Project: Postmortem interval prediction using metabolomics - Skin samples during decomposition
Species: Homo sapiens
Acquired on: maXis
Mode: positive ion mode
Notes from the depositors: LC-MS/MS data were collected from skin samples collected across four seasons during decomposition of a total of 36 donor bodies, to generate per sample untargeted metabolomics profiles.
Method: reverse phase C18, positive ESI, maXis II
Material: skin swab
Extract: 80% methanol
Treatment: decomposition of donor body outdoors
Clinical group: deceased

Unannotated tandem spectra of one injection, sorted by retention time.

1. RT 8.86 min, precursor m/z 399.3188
(85.0246,0.964); (99.0834,0.699); (102.0607,0.482); (105.0389,0.566); (107.0858,0.711); (149.0727,0.482); (161.1262,0.687); (177.2233,0.542); (184.1218,0.518); (207.1513,0.723)
(213.1682,0.819); (215.1802,0.494); (227.0626,0.638); (237.1567,0.542); (247.2355,0.771); (263.2248,0.494); (299.1416,0.554); (299.1666,0.470); (309.2695,0.590); (309.3103,1.000)
(310.3014,0.506); (397.2607,0.530)

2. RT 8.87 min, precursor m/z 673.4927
(91.0560,0.062); (128.1201,0.060); (129.0889,0.061); (147.0803,0.065); (184.0744,0.083); (207.1136,0.074); (261.2160,0.078); (303.1906,0.059); (309.1526,0.055); (318.2043,0.052)
(335.2151,0.099); (362.3202,0.063); (375.2692,0.062); (379.2644,0.052); (617.5259,0.081); (634.5332,0.078); (670.4818,0.081); (671.2269,0.053); (671.4584,0.071); (671.4967,0.082)
(671.6083,0.057); (673.5002,1.000)

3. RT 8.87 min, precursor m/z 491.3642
(96.0483,0.303); (120.0487,0.203); (124.0706,0.379); (148.1170,0.215); (163.1057,0.264); (170.0727,0.280); (210.1649,0.295); (212.1985,0.184); (213.1445,0.586); (213.1758,0.192)
(251.1120,0.180); (277.2119,0.222); (279.2123,0.211); (296.2739,0.188); (297.2670,0.192); (321.2443,0.176); (329.3371,0.176); (375.2867,0.188); (419.3480,0.310); (472.4128,0.226)
(489.4376,0.238); (491.3710,1.000)

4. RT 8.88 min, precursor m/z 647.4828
(163.0550,0.052); (227.1202,0.060); (251.2420,0.054); (265.2625,0.053); (269.1762,0.058); (277.2148,0.100); (291.1913,0.062); (295.2307,0.061); (335.2195,0.096); (336.2204,0.066)
(337.2402,0.083); (339.2906,0.100); (363.2514,0.067); (365.2238,0.057); (626.4726,0.077); (631.4754,0.096); (631.5215,0.082); (633.4649,0.066); (633.4990,0.057); (645.4518,0.125)
(645.4872,0.204); (647.4850,1.000)

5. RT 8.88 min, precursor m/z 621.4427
(184.0644,0.393); (229.9348,0.410); (248.8338,0.416); (284.1693,0.371); (290.2056,0.410); (293.2135,0.854); (304.2727,0.371); (310.2137,0.382); (321.2170,1.000); (323.2760,0.494)
(324.1923,0.388); (339.2534,0.371); (349.2368,0.540); (425.3816,0.399); (577.2574,0.382); (589.4973,0.388); (601.4168,0.393); (602.4308,0.540); (618.4614,0.523); (618.5038,0.657)
(619.4280,0.770); (619.4991,0.489)

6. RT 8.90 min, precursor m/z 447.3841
(111.0834,0.149); (121.0647,0.122); (135.0808,0.155); (139.0757,0.176); (139.0871,0.193); (151.1521,0.111); (166.1202,0.143); (167.0973,0.147); (177.1298,0.168); (181.0859,0.254)
(189.0917,0.126); (259.0233,0.117); (277.2057,0.218); (299.2090,0.149); (345.2863,0.138); (377.2917,0.115); (389.1594,0.122); (427.3126,0.224); (429.3697,0.109); (445.2314,0.157)
(445.3722,0.138); (447.3822,1.000)

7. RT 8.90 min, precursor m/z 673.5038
(100.0741,0.039); (164.1022,0.036); (165.1055,0.039); (180.0752,0.039); (184.0673,0.137); (184.0892,0.051); (248.2638,0.041); (268.1857,0.043); (277.1967,0.041); (280.2646,0.074)
(320.2735,0.038); (323.2995,0.048); (335.2162,0.043); (382.3224,0.040); (391.2430,0.044); (406.2239,0.045); (560.3335,0.037); (631.5014,0.044); (670.4492,0.038); (670.5154,0.042)
(671.4899,0.152); (673.4988,1.000)

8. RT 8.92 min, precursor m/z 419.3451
(83.0626,0.038); (178.2155,0.032); (203.1297,0.049); (217.1499,0.039); (293.2257,0.065); (294.1921,0.045); (307.2358,0.046); (315.2796,0.036); (321.2171,0.069); (331.2533,0.055)
(399.2361,0.041); (400.1964,0.032); (419.3431,1.000)

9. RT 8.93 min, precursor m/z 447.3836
(108.0307,0.089); (108.0409,0.090); (114.1262,0.097); (121.0594,0.149); (127.0785,0.094); (139.0749,0.118); (163.0660,0.132); (187.1430,0.095); (207.1420,0.087); (217.1194,0.108)
(229.1606,0.083); (293.2050,0.097); (303.2232,0.092); (315.0961,0.083); (377.3023,0.095); (419.2640,0.102); (427.2703,0.087); (429.3629,0.134); (431.2284,0.094); (445.2197,0.200)
(445.3366,0.090); (447.3888,1.000)

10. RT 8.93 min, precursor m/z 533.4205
(93.0682,0.115); (109.1044,0.104); (121.0881,0.123); (123.1147,0.093); (138.9802,0.102); (177.1666,0.093); (182.1548,0.117); (185.1274,0.095); (187.1568,0.104); (195.1226,0.102)
(251.1500,0.106); (251.2041,0.093); (261.1992,0.100); (298.2586,0.149); (333.2739,0.095); (388.3071,0.126); (423.3585,0.113); (459.3712,0.145); (462.3127,0.106); (531.3430,0.221)
(531.3898,0.126); (533.4167,1.000)

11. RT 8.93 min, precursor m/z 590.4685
(109.1034,0.151); (192.1352,0.142); (209.1619,0.198); (210.1428,0.139); (280.2365,0.135); (290.1803,0.127); (290.2087,0.398); (291.2230,0.151); (293.2222,0.233); (295.2281,0.151)
(295.2638,0.205); (297.2495,0.112); (306.2097,0.192); (307.1404,0.127); (308.2144,0.236); (309.2356,0.280); (323.2910,0.158); (324.3206,0.123); (337.2571,0.144); (405.3536,0.127)
(587.4800,0.129); (590.4759,1.000)

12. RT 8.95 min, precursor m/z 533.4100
(100.0767,0.421); (107.0721,0.472); (111.0821,0.403); (119.0751,0.472); (124.0845,0.346); (141.1256,0.459); (159.1136,0.666); (170.1542,0.365); (177.1284,0.371); (185.1331,0.403)
(199.1515,0.377); (204.1738,0.403); (211.1301,0.440); (247.1478,0.358); (278.2286,0.459); (308.2605,0.409); (327.2780,0.365); (350.3198,0.346); (402.2720,0.428); (517.4567,0.755)
(531.2954,0.465); (531.3946,1.000)

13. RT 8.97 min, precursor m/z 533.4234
(93.0689,0.213); (109.1059,0.217); (117.0703,0.168); (121.0957,0.241); (131.0912,0.182); (166.1245,0.179); (167.1697,0.175); (167.9982,0.199); (205.1874,0.168); (233.2226,0.251)
(241.2153,0.179); (255.1715,0.244); (278.2098,0.189); (279.2419,0.241); (280.2349,0.186); (281.2625,0.172); (361.2758,0.179); (395.2852,0.175); (442.2980,0.261); (531.3095,0.186)
(531.3948,0.416); (533.4177,1.000)

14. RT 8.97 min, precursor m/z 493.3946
(121.1077,0.105); (123.0747,0.097); (137.1159,0.132); (165.1075,0.169); (210.1519,0.091); (213.1089,0.146); (213.1469,1.000); (214.1473,0.212); (226.1708,0.095); (232.1846,0.136)
(238.1738,0.152); (239.1484,0.099); (245.2215,0.101); (253.2196,0.125); (256.1751,0.193); (257.0829,0.138); (321.2797,0.276); (322.2883,0.154); (323.2831,0.121); (473.3547,0.099)
(491.3514,0.185); (493.3926,0.465)

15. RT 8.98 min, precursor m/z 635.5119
(175.1434,0.299); (213.1465,0.823); (261.2185,0.302); (263.2340,0.439); (269.1934,0.295); (275.2015,0.340); (278.2206,0.292); (279.2313,0.461); (321.2768,0.786); (323.3001,1.000)
(337.2784,0.362); (338.2919,0.351); (339.2890,0.845); (349.2295,0.336); (351.2443,0.638); (353.2708,0.362); (494.3899,0.354); (615.4987,0.398); (617.5167,0.746); (618.4889,0.325)
(632.4924,0.517); (633.4898,0.952)

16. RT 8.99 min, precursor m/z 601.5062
(109.0972,0.071); (127.0747,0.082); (153.1262,0.070); (169.0939,0.091); (177.1630,0.069); (179.1282,0.069); (189.1658,0.072); (199.1426,0.068); (216.9211,0.072); (235.2458,0.106)
(287.2655,0.068); (322.2440,0.090); (341.7582,0.067); (391.3087,0.068); (403.2852,0.087); (413.3644,0.068); (424.3130,0.083); (503.3856,0.072); (504.3998,0.074); (580.5410,0.090)
(599.4461,0.126); (601.5133,1.000)

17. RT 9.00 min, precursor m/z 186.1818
(157.1402,0.234); (179.9715,0.161); (186.1852,1.000)

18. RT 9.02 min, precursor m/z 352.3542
(89.0599,0.103); (95.0887,0.105); (111.1153,0.080); (170.1534,0.091); (185.1354,0.074); (275.2036,0.078); (277.1921,0.135); (350.2057,0.084); (350.2975,0.124); (350.3417,0.189)
(352.3575,1.000)

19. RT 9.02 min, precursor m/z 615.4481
(121.0616,0.246); (129.0585,0.246); (222.1190,0.250); (266.1265,0.246); (269.1545,0.246); (279.2320,0.270); (293.1994,0.282); (297.2618,0.238); (319.1922,0.290); (323.2959,0.278)
(324.3417,0.238); (333.1975,1.000); (334.2051,0.599); (335.1032,0.250); (335.2378,0.548); (337.2704,0.687); (338.2663,0.262); (341.2587,0.429); (357.2930,0.262); (487.3367,0.258)
(612.4645,0.262); (613.4803,0.452)

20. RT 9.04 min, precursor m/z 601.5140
(97.0566,0.107); (139.1104,0.095); (167.0788,0.083); (203.1778,0.100); (241.1702,0.095); (261.0995,0.086); (279.2244,0.102); (297.2381,0.113); (301.2209,0.116); (313.2701,0.108)
(319.1768,0.089); (319.2281,0.114); (319.2608,0.100); (321.2406,0.142); (365.1385,0.094); (419.3781,0.107); (449.2549,0.085); (477.3976,0.085); (503.3917,0.089); (587.4427,0.119)
(599.5043,0.113); (601.5090,1.000)

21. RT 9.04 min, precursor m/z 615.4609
(125.0585,0.101); (181.1275,0.105); (205.1180,0.103); (255.1970,0.131); (277.1820,0.147); (298.2823,0.118); (321.2843,0.157); (323.2896,0.097); (333.2016,0.461); (334.1768,0.098)
(334.2113,0.101); (335.2401,0.185); (335.2725,0.105); (336.2585,0.095); (337.2679,0.319); (338.2458,0.104); (341.2728,0.222); (357.2336,0.093); (487.3335,0.100); (487.4121,0.095)
(613.4557,0.095); (615.4625,1.000)

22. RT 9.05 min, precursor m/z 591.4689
(95.0846,0.416); (109.0930,0.481); (125.0982,0.304); (149.1281,0.323); (159.1200,0.327); (198.1243,0.393); (221.1108,1.000); (267.2054,0.337); (293.2096,0.953); (295.2248,0.925)
(297.2423,0.505); (297.2801,0.453); (298.2823,0.542); (306.1953,0.435); (308.1972,0.318); (308.2413,0.308); (309.1874,0.369); (311.2181,0.584); (324.3000,0.323); (573.4426,0.393)
(589.4512,0.705); (591.4709,0.795)

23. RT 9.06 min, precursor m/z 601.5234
(124.0914,0.059); (161.1302,0.065); (179.1684,0.058); (183.1408,0.062); (211.1187,0.053); (233.1418,0.066); (280.1655,0.052); (295.2644,0.076); (321.2298,0.100); (323.2542,0.059)
(337.2610,0.055); (363.2598,0.077); (391.2953,0.102); (427.4155,0.054); (431.2645,0.056); (475.3786,0.051); (489.4183,0.066); (503.4471,0.055); (585.4981,0.052); (597.2636,0.056)
(599.4623,0.116); (601.5171,1.000)

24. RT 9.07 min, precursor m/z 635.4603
(118.0931,0.345); (137.1326,0.229); (167.1453,0.285); (177.1657,0.371); (272.1175,0.285); (298.2391,0.242); (321.2453,0.444); (324.2733,0.242); (332.1881,0.293); (339.1700,0.267)
(339.2794,0.358); (352.3207,0.276); (355.2675,0.263); (376.3101,0.263); (475.3569,0.233); (519.4245,0.306); (619.4318,0.276); (619.4874,0.280); (633.3326,0.237); (633.3990,0.289)
(633.4533,0.285); (633.5159,1.000)

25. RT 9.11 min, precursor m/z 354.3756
(95.0825,0.134); (96.0180,0.157); (111.1169,0.118); (114.1156,0.185); (157.1101,0.098); (158.0900,0.141); (211.9606,0.084); (237.8276,0.125); (247.2356,0.071); (279.2335,0.098)
(294.1597,0.114); (295.1867,0.052); (334.2126,0.089); (336.3700,0.084); (338.2990,0.087); (352.2599,0.087); (352.3627,0.121); (354.3804,1.000)

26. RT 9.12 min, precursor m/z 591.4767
(159.1143,0.372); (181.1053,0.312); (196.1487,0.293); (207.0504,0.293); (207.1041,0.514); (209.1655,0.463); (223.1784,0.395); (223.2112,0.298); (231.1891,0.335); (279.2116,0.413)
(295.2240,0.927); (297.2501,0.367); (315.2327,0.307); (323.2924,1.000); (458.3694,0.344); (465.3585,0.372); (555.5451,0.321); (573.3769,0.390); (573.4467,0.472); (573.4837,0.954)
(574.4909,0.546); (589.4732,0.642)

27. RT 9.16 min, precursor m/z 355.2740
(81.0651,0.235); (109.1030,0.154); (193.1585,0.145); (199.1476,0.105); (222.0468,0.140); (229.1415,0.154); (326.2453,0.140); (338.1963,0.099); (353.3011,0.093); (353.3551,0.201)
(355.2762,1.000)

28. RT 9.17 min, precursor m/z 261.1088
(163.1005,0.041); (192.8676,0.054); (221.1350,0.025); (244.9560,0.020); (261.1059,1.000)

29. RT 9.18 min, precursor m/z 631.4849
(167.1325,0.090); (252.1908,0.095); (259.1989,0.098); (263.2129,0.086); (312.2306,0.104); (323.2929,0.161); (324.2985,0.146); (337.2590,0.194); (340.2518,0.083); (351.1121,0.092)
(351.2591,0.180); (377.2813,0.083); (378.2953,0.089); (463.2953,0.109); (481.3686,0.089); (611.4283,0.080); (615.5023,0.135); (617.4656,0.112); (628.4922,0.132); (629.3406,0.080)
(629.4781,0.456); (631.4871,1.000)

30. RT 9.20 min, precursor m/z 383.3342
(135.1163,0.084); (149.1368,0.124); (175.1092,0.050); (191.1791,0.053); (213.1456,0.047); (214.1372,0.073); (217.1888,0.068); (247.1825,0.052); (247.2260,0.107); (247.2484,0.123)
(248.2487,0.080); (258.1841,0.052); (265.2371,0.053); (275.2152,0.045); (312.2932,0.112); (312.3216,0.067); (339.2283,0.059); (363.3220,0.044); (366.3908,0.051); (381.0311,0.047)
(381.2983,0.050); (383.3338,1.000)

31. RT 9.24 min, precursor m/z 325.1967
(123.1143,0.108); (148.1158,0.108); (182.1171,0.098); (214.0733,0.022); (265.2575,0.110); (294.9356,0.024); (308.3351,0.077); (325.2009,1.000)

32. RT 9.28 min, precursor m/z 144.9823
(121.9680,0.779); (144.9823,1.000)

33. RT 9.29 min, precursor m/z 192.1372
(105.0715,0.342); (122.0825,0.208); (122.0995,0.167); (175.0800,0.208); (192.1332,1.000)

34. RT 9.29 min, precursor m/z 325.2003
(153.0934,0.151); (270.1166,0.100); (282.8934,0.151); (289.1668,0.181); (323.1564,0.103); (323.3068,0.063); (325.1963,1.000)

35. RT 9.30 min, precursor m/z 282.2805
(125.1333,0.787); (143.1404,0.262); (169.1254,0.984); (193.1911,1.000); (207.0974,1.000); (240.2616,0.755); (246.2384,0.853); (247.1234,0.607); (265.2243,0.738); (265.2466,0.361)

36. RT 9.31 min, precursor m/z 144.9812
(121.9634,1.000); (144.9831,0.428)

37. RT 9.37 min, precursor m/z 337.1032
(97.0024,0.023); (100.0800,0.044); (152.0792,0.026); (187.0074,0.031); (189.1660,0.025); (215.9382,0.021); (226.2079,0.021); (240.2658,0.020); (249.9506,0.020); (279.2061,0.031)
(282.2900,0.011); (303.2918,0.042); (309.2911,0.024); (334.8853,0.022); (335.1355,0.020); (335.2002,0.027); (335.2256,0.019); (335.2539,0.039); (337.1004,1.000)

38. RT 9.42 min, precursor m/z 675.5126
(99.0846,0.087); (121.0933,0.116); (186.1441,0.087); (221.1395,0.093); (277.2019,0.088); (283.2471,0.146); (307.1586,0.136); (335.2209,0.088); (337.0788,0.093); (362.1036,0.131)
(365.1371,0.103); (384.3192,0.123); (391.2495,0.131); (400.3453,0.105); (433.2960,0.144); (484.3671,0.108); (489.3521,0.106); (503.2863,0.116); (529.3994,0.190); (559.3979,0.152)
(672.4903,0.098); (675.5224,1.000)

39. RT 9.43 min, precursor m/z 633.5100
(184.0694,0.326); (189.1275,0.330); (243.1625,0.308); (277.1979,0.452); (277.2312,0.403); (293.1559,0.290); (297.2430,0.344); (323.2937,1.000); (337.2722,0.344); (339.2939,0.806)
(343.0985,0.308); (349.2419,0.362); (351.2497,0.778); (353.2531,0.317); (615.5046,0.421); (616.4966,0.353); (617.4471,0.339); (617.5266,0.416); (618.5402,0.294); (631.4645,0.597)
(631.5048,0.860); (633.5110,0.692)

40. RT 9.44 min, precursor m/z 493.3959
(109.1077,0.228); (141.0974,0.188); (155.0911,0.257); (165.1245,0.292); (195.1376,0.312); (226.2519,0.124); (265.2500,0.183); (275.2252,0.228); (285.2258,0.158); (324.2838,0.198)
(324.3066,0.223); (358.2282,0.366); (398.2815,0.163); (413.3610,0.262); (415.8100,0.233); (426.8174,0.267); (433.3776,0.366); (475.3609,0.173); (491.4032,0.248); (493.4000,1.000)

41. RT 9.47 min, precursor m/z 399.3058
(123.1119,0.240); (172.2043,0.146); (183.1071,0.098); (397.3325,0.654); (399.3028,1.000)

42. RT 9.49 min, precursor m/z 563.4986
(107.0882,0.154); (109.1059,0.241); (119.0900,0.196); (139.0945,0.158); (141.1237,0.193); (165.1223,0.424); (182.1480,0.187); (183.1099,0.187); (207.0788,0.199); (226.1882,0.151)
(249.2248,0.167); (281.2177,0.199); (282.2222,0.222); (282.2421,0.138); (285.0796,0.199); (299.2493,0.148); (301.1540,0.177); (305.2128,0.257); (320.2327,0.151); (433.1431,0.129)
(561.5140,0.161); (563.4921,1.000)

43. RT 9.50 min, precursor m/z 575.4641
(123.1198,0.094); (124.1244,0.073); (149.1302,0.094); (159.1230,0.065); (167.1197,0.067); (171.0993,0.138); (177.0951,0.075); (177.1268,0.150); (183.1374,0.071); (195.1367,0.137)
(263.1930,0.072); (265.1846,0.073); (265.2559,0.153); (277.2153,0.185); (295.2233,0.305); (319.2233,0.197); (337.0997,0.083); (405.3760,0.100); (459.3844,0.094); (573.4259,0.141)
(573.4626,0.083); (575.4656,1.000)

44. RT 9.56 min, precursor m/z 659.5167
(121.1088,0.043); (175.1295,0.040); (183.1748,0.041); (283.2371,0.059); (283.2671,0.073); (320.2286,0.037); (335.2159,0.056); (347.1529,0.032); (367.2467,0.039); (376.2046,0.032)
(403.3266,0.032); (408.2753,0.051); (421.3396,0.033); (455.3863,0.035); (463.4182,0.042); (468.3603,0.058); (468.4128,0.041); (536.3466,0.037); (541.4608,0.032); (657.2231,0.034)
(657.5139,0.748); (659.5093,1.000)

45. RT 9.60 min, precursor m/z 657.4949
(113.0631,0.113); (125.0964,0.139); (190.0410,0.111); (247.2296,0.111); (252.1701,0.118); (283.2534,0.340); (285.1732,0.134); (302.2034,0.116); (309.1783,0.125); (309.2991,0.120)
(323.2114,0.137); (339.2715,0.211); (381.2116,0.132); (399.2608,0.111); (401.2191,0.113); (483.3700,0.157); (619.4708,0.151); (637.4810,0.120); (638.5112,0.113); (654.5665,0.134)
(655.4832,0.188); (657.4933,1.000)

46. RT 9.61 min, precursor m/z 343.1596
(163.0762,1.000); (164.0713,0.081); (256.1167,0.067); (289.2434,0.091); (325.1934,0.075); (326.1959,0.102); (327.2191,0.056); (341.2703,0.177)

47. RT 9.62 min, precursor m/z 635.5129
(95.0908,0.108); (153.1233,0.142); (229.1512,0.106); (233.2232,0.101); (243.1931,0.109); (251.2360,0.134); (261.2158,0.170); (279.2328,0.274); (280.2374,0.138); (297.2328,0.132)
(323.2544,0.122); (323.3084,0.143); (335.2542,0.138); (339.2875,0.580); (351.2487,0.111); (353.2740,0.287); (354.2711,0.206); (617.4557,0.145); (617.5066,1.000); (618.4974,0.221)
(632.4747,0.107); (633.5032,0.231)

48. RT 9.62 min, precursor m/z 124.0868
(123.0580,0.044); (124.0473,0.138); (124.0879,1.000); (124.3067,0.021)

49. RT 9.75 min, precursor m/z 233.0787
(156.1608,0.137); (233.0772,1.000)

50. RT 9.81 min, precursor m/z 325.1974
(116.9055,0.047); (143.0914,0.101); (165.1109,0.108); (183.1749,0.116); (201.0700,0.057); (278.1762,0.083); (307.2299,0.114); (325.2018,1.000)

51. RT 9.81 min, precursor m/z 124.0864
(123.0891,0.120); (124.0873,1.000); (124.2180,0.014)

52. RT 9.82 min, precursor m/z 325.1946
(82.0786,0.136); (109.1012,0.149); (211.0660,0.098); (220.1852,0.111); (269.1295,0.163); (323.1532,0.073); (323.2984,0.067); (323.4004,0.058); (325.1992,1.000)

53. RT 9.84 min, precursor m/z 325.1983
(173.0791,0.126); (209.1129,0.070); (211.0773,0.087); (211.1193,0.076); (223.1714,0.108); (251.1035,0.119); (279.8831,0.108); (281.9051,0.126); (305.1346,0.040); (305.2419,0.096)
(323.1806,0.089); (325.1977,1.000)

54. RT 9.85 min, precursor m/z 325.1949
(227.1591,0.016); (323.1310,0.032); (323.2075,0.045); (325.1972,1.000)

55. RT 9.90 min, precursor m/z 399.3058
(87.0892,0.052); (285.0424,0.068); (315.2438,0.096); (339.1143,0.041); (397.2982,0.152); (397.3833,0.059); (399.3104,1.000)

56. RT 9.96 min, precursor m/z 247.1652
(105.0167,0.028); (124.0300,0.040); (124.0864,1.000); (125.0593,0.028); (125.0814,0.051); (128.9742,0.032); (148.0618,0.027); (165.1085,0.074); (166.1143,0.039); (189.1199,0.023)
(206.1412,0.072); (211.0994,0.029); (247.1634,0.533)

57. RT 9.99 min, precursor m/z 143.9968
(84.9600,0.079); (92.9465,0.097); (105.0349,0.197); (114.9663,0.125); (115.1469,0.037); (115.9642,0.097); (121.9391,0.116); (121.9664,1.000); (122.0215,0.137); (124.9556,0.044)
(124.9758,0.032); (131.9821,0.107); (132.9685,0.412); (135.9637,0.062); (135.9823,0.204); (136.9670,0.072); (138.9891,0.113); (141.9772,0.062); (143.9963,0.130)

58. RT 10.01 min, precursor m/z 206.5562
(84.9540,0.103); (93.0364,0.099); (105.0340,1.000); (106.0408,0.125); (125.9623,0.062); (125.9838,0.116); (132.9628,0.096); (143.9823,0.081); (154.0945,0.090); (160.9842,0.123)
(161.9894,0.180); (162.0076,0.103); (164.0209,0.068); (175.1058,0.114); (178.9026,0.070); (189.0325,0.120); (196.9920,0.094); (200.9579,0.123); (200.9762,0.079); (202.8880,0.096)
(202.9536,0.096); (203.0600,0.101)
